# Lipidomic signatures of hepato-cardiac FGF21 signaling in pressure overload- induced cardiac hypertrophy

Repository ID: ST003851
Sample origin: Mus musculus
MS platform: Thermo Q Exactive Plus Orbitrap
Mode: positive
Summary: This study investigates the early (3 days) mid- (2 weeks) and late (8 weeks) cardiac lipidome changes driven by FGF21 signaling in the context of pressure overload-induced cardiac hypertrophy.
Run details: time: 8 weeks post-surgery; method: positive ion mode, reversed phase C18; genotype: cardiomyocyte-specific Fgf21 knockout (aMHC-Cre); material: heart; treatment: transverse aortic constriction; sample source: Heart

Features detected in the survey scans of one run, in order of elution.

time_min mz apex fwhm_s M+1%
6.90 162.112 5.1e5 21 -
6.90 256.191 4.8e5 15 -
6.90 283.202 4.5e5 19 -
6.93 247.192 1.0e6 63 -
6.93 209.184 5.0e5 44 -
6.93 253.239 4.5e5 19 -
6.96 216.150 5.3e5 97 -
7.00 162.112 6.3e5 25 -
7.00 269.197 5.7e5 55 -
7.00 320.245 5.5e5 40 -
7.00 276.171 5.4e5 63 -
7.03 265.155 5.7e5 44 -
7.03 194.137 5.1e5 52 -
7.03 396.332 4.9e5 109 -
7.03 317.234 4.3e5 12 -
7.06 233.176 1.1e6 84 -
7.06 285.334 5.2e5 71 -
7.06 253.227 5.1e5 63 -
7.09 258.181 8.5e5 59 -
7.09 230.150 7.1e5 67 -
7.09 303.218 6.2e5 113 -
7.12 816.720 1.2e6 55 -
7.12 207.113 5.5e5 34 -
7.12 293.197 5.5e5 38 -
7.12 173.108 5.4e5 40 -
7.12 294.181 5.1e5 28 -
7.15 249.179 5.8e5 63 -
7.15 303.254 5.6e5 61 -
7.15 290.186 5.1e5 24 -
7.15 208.170 5.0e5 32 -
7.15 266.139 5.0e5 57 -
7.18 893.639 1.1e6 13 -
7.18 225.171 7.3e5 103 -
7.18 300.207 5.6e5 61 -
7.18 250.155 5.0e5 32 -
7.18 162.103 4.7e5 19 -
7.22 251.139 5.6e5 64 -
7.25 633.525 1.1e6 8 -
7.25 292.300 1.0e6 8 -
7.25 627.535 6.7e5 8 -
7.28 294.218 1.0e6 65 -
7.28 305.234 8.8e5 78 -
7.28 261.123 7.1e5 105 -
7.28 274.228 6.5e5 72 -
7.28 151.087 6.4e5 146 -
7.28 253.222 6.2e5 99 -
7.28 369.428 6.2e5 32 -
7.28 275.187 5.2e5 21 -
7.28 309.217 4.7e5 25 -
7.28 321.254 4.7e5 38 -
7.28 213.124 4.4e5 17 -
7.31 269.186 1.1e6 78 -
7.31 254.186 1.0e6 67 -
7.31 219.161 9.8e5 65 -
7.31 198.185 9.0e5 65 -
7.31 179.137 6.9e5 29 -
7.31 265.155 6.2e5 25 -
7.31 296.233 6.1e5 29 -
7.31 178.159 6.1e5 113 -
7.31 288.207 6.0e5 61 -
7.31 238.144 5.9e5 142 -
7.31 209.176 5.9e5 51 -
7.31 291.207 5.6e5 84 -
7.31 180.113 5.4e5 49 -
7.31 170.165 5.4e5 29 -
7.31 320.233 5.2e5 27 -
7.31 269.176 5.1e5 72 -
7.31 304.238 5.1e5 30 -
7.31 253.239 4.6e5 23 -
7.31 152.144 4.6e5 29 -
7.35 282.181 1.1e6 63 -
7.35 306.218 1.1e6 63 -
7.35 252.182 6.5e5 30 -
7.35 261.215 6.2e5 25 -
7.35 294.265 6.1e5 46 -
7.35 225.123 5.9e5 78 -
7.35 176.071 5.8e5 101 -
7.35 173.129 5.6e5 101 -
7.35 309.228 5.5e5 57 -
7.35 228.179 5.5e5 21 -
7.35 157.170 5.4e5 59 -
7.35 271.165 5.2e5 30 -
7.35 291.254 5.1e5 23 -
7.35 238.107 4.9e5 15 -
7.35 253.210 4.8e5 44 -
7.35 280.238 4.6e5 19 -
7.35 207.113 4.5e5 31 -
7.38 200.140 8.5e5 55 -
7.38 814.560 7.7e5 19 -
7.38 244.202 4.9e5 17 -
7.38 661.494 4.4e5 43 -
7.41 768.545 8.5e5 15 -
7.41 294.229 7.7e5 78 -
7.41 266.206 7.3e5 78 -
7.41 268.166 6.9e5 61 -
7.41 283.213 5.6e5 57 -
7.41 213.168 5.4e5 19 -
7.41 322.213 5.1e5 23 -
7.44 280.213 1.0e6 63 -
7.44 224.187 5.0e5 17 -
7.47 196.153 7.8e5 25 -
7.47 205.153 7.6e5 42 -
7.47 262.228 7.4e5 65 -
7.47 162.103 4.4e5 16 -
7.47 187.123 4.2e5 17 -
7.50 257.205 1.1e6 61 -
7.50 591.536 9.1e5 10 -
7.50 162.112 6.5e5 15 -
7.50 154.142 5.8e5 55 -
7.50 275.212 5.4e5 17 -
7.50 220.153 5.3e5 17 -
7.50 302.223 5.3e5 65 -
7.50 200.184 4.6e5 17 -
7.50 265.210 4.4e5 17 -
7.50 209.184 4.4e5 19 -
7.53 277.227 9.9e5 67 -
7.53 239.195 9.1e5 82 -
7.60 385.274 6.0e5 10 -
7.60 1055.755 4.8e5 16 -
7.66 226.120 7.4e5 10 -
7.66 166.063 6.0e5 14 -
7.70 208.771 9.0e5 10 -
7.70 685.625 3.9e5 12 -
7.76 768.555 1.2e6 8 51
7.80 865.643 5.9e5 8 -
7.83 1484.106 1.1e6 8 79
7.83 322.212 3.7e5 8 -
7.86 788.762 9.3e5 14 -
7.86 806.607 8.4e5 12 -
7.86 296.233 4.5e5 25 -
7.90 195.186 1.1e6 31 -
7.90 256.181 5.6e5 27 -
7.90 192.123 5.4e5 27 -
7.90 295.213 5.2e5 25 -
7.90 275.212 4.9e5 27 -
7.90 256.191 4.5e5 21 -
7.90 269.197 3.9e5 29 -
7.93 308.233 9.1e5 33 -
7.93 198.185 8.6e5 29 -
7.93 177.124 8.4e5 31 -
7.93 253.222 5.0e5 29 -
7.93 309.228 5.0e5 27 -
7.93 320.244 5.0e5 19 -
7.93 209.176 4.8e5 64 -
7.93 249.179 4.8e5 17 -
7.93 183.157 4.4e5 13 -
7.93 233.129 4.2e5 23 -
7.93 304.300 4.2e5 39 -
7.93 200.184 4.1e5 27 -
7.93 304.202 3.8e5 17 -
7.93 340.394 3.7e5 33 -
7.96 240.207 1.0e6 33 -
7.96 164.127 9.8e5 33 -
7.96 269.186 9.0e5 29 -
7.96 195.169 7.1e5 31 -
7.96 253.227 5.7e5 35 -
7.96 266.139 4.9e5 27 -
7.96 176.071 4.6e5 31 -
7.96 194.137 4.6e5 23 -
7.96 269.176 4.6e5 15 -
7.96 288.207 4.5e5 21 -
7.96 242.206 4.5e5 15 -
7.96 225.123 4.5e5 25 -
7.96 157.170 4.5e5 15 -
7.96 281.222 4.0e5 29 -
7.99 215.184 8.9e5 29 -
7.99 840.577 6.5e5 13 -
7.99 283.165 5.1e5 23 -
7.99 284.244 4.6e5 31 -
7.99 290.186 4.5e5 20 -
7.99 253.210 3.4e5 15 -
8.02 277.155 4.9e5 29 -
8.02 279.170 4.8e5 21 -
8.02 294.265 4.4e5 29 -
8.02 180.113 4.3e5 12 -
8.02 275.187 4.2e5 21 -
8.05 1460.107 1.1e6 9 -
8.05 822.602 8.0e5 11 -
8.05 154.142 5.1e5 21 -
8.05 208.153 4.2e5 16 -
8.05 209.184 4.2e5 43 -
8.09 798.601 1.1e6 14 -
8.09 981.740 5.1e5 10 -
8.09 250.155 4.9e5 19 -
8.09 218.154 4.5e5 56 -
8.12 780.590 7.4e5 8 -
8.12 818.640 5.7e5 12 -
8.12 152.144 5.0e5 15 -
8.12 1012.744 4.5e5 10 -
8.15 193.145 4.7e5 25 -
8.15 817.720 3.7e5 14 -
8.18 538.520 9.9e5 8 -
8.18 820.621 5.5e5 10 -
8.18 271.165 4.6e5 29 -
8.22 702.624 4.0e5 64 -
8.22 664.458 3.4e5 8 -
8.25 155.086 3.3e5 8 -
8.28 200.375 9.4e5 8 -
8.28 200.373 5.9e5 8 -
8.28 919.654 5.8e5 8 -
